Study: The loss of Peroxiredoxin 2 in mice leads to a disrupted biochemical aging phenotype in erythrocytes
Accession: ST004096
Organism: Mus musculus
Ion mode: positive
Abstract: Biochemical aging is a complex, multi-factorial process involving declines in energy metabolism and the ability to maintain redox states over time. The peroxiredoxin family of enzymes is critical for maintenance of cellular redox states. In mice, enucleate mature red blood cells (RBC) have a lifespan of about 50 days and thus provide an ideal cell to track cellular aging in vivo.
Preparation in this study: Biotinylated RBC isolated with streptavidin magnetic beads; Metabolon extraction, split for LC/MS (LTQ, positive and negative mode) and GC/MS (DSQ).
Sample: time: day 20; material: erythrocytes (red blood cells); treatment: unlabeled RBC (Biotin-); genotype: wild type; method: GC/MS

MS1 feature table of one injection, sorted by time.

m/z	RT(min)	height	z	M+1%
114.2	9.84	9.3e4	-	-
315.1	9.84	9.2e4	1	32
133.1	9.84	8.9e4	-	-
116.0	9.84	8.7e4	-	-
203.1	9.84	8.6e4	-	-
139.2	9.84	7.6e4	-	-
257.1	9.84	7.2e4	-	-
74.1	9.84	1.9e5	-	-
131.1	9.84	1.6e5	-	-
154.3	9.84	1.4e5	-	-
126.1	9.84	1.1e5	-	-
76.1	9.84	7.5e4	-	-
129.1	9.84	6.8e4	-	-
299.2	9.85	1.5e5	-	-
301.1	9.85	9.2e4	-	-
211.1	9.85	7.4e4	-	-
59.1	9.85	6.6e4	-	-
298.2	9.86	6.8e4	-	-
76.9	9.88	1.0e5	-	-
206.1	9.89	8.8e4	-	-
206.6	9.90	1.6e5	-	-
133.1	9.93	7.5e4	-	-
96.1	9.93	1.0e5	-	-
145.4	9.93	6.3e4	-	-
191.3	9.94	8.4e4	-	-
131.2	9.97	6.8e4	-	-
66.1	9.97	6.7e4	-	-
312.3	9.98	2.0e5	1	17
146.3	9.98	1.1e5	-	-
209.1	9.98	1.1e5	-	-
281.2	10.02	1.4e5	-	-
222.3	10.02	1.4e5	-	-
389.3	10.02	1.1e5	1	25
340.8	10.02	6.5e4	-	-
315.1	10.03	2.6e5	-	-
145.9	10.03	2.3e5	-	-
89.1	10.03	2.1e5	-	-
115.1	10.03	1.9e5	-	-
143.1	10.03	1.1e5	-	-
316.1	10.03	1.0e5	-	-
356.3	10.03	1.0e5	-	-
459.2	10.03	8.4e4	-	-
93.0	10.03	7.8e4	-	-
192.1	10.03	7.4e4	-	-
177.3	10.03	7.4e4	-	-
341.2	10.03	7.2e4	-	-
193.1	10.03	7.2e4	-	-
313.4	10.03	7.2e4	-	-
231.0	10.03	7.1e4	-	-
327.2	10.03	7.0e4	-	-
297.7	10.03	6.9e4	-	-
134.7	10.03	6.7e4	-	-
285.0	10.03	6.5e4	-	-
127.0	10.03	3.1e5	-	-
210.2	10.03	3.0e5	-	-
191.1	10.03	2.8e5	-	-
223.7	10.03	2.8e5	-	-
213.1	10.03	2.6e5	-	-
58.1	10.03	2.6e5	-	-
77.1	10.03	2.5e5	-	-
328.1	10.03	2.4e5	1	37
98.8	10.03	2.2e5	-	-
91.1	10.03	2.2e5	-	-
88.9	10.03	2.1e5	-	-
102.1	10.03	2.1e5	-	-
160.2	10.03	2.0e5	-	-
212.1	10.03	2.0e5	-	-
203.0	10.03	1.9e5	-	-
145.1	10.03	1.8e5	-	-
175.2	10.03	1.8e5	-	-
163.1	10.03	1.8e5	-	-
237.9	10.03	1.7e5	-	-
303.1	10.03	1.6e5	-	-
134.0	10.03	1.6e5	-	-
116.1	10.03	1.5e5	-	-
57.1	10.03	1.5e5	-	-
86.1	10.03	1.4e5	-	-
129.5	10.03	1.4e5	-	-
195.2	10.03	1.3e5	-	-
119.0	10.03	1.2e5	-	-
55.1	10.03	1.2e5	-	-
214.0	10.03	1.2e5	-	-
190.1	10.03	1.1e5	-	-
204.2	10.03	1.1e5	-	-
56.1	10.03	1.0e5	-	-
63.1	10.03	9.6e4	-	-
240.3	10.03	9.3e4	-	-
69.1	10.03	9.1e4	-	-
196.1	10.03	9.1e4	-	-
84.1	10.03	8.6e4	-	-
194.2	10.03	8.3e4	-	-
203.5	10.03	7.9e4	-	-
154.2	10.03	7.3e4	-	-
304.1	10.03	7.3e4	-	-
87.2	10.03	7.1e4	-	-
90.3	10.03	7.1e4	-	-
66.0	10.03	6.5e4	-	-
205.1	10.03	6.5e4	-	-
215.1	10.03	2.7e5	-	-
298.5	10.03	2.6e5	-	-
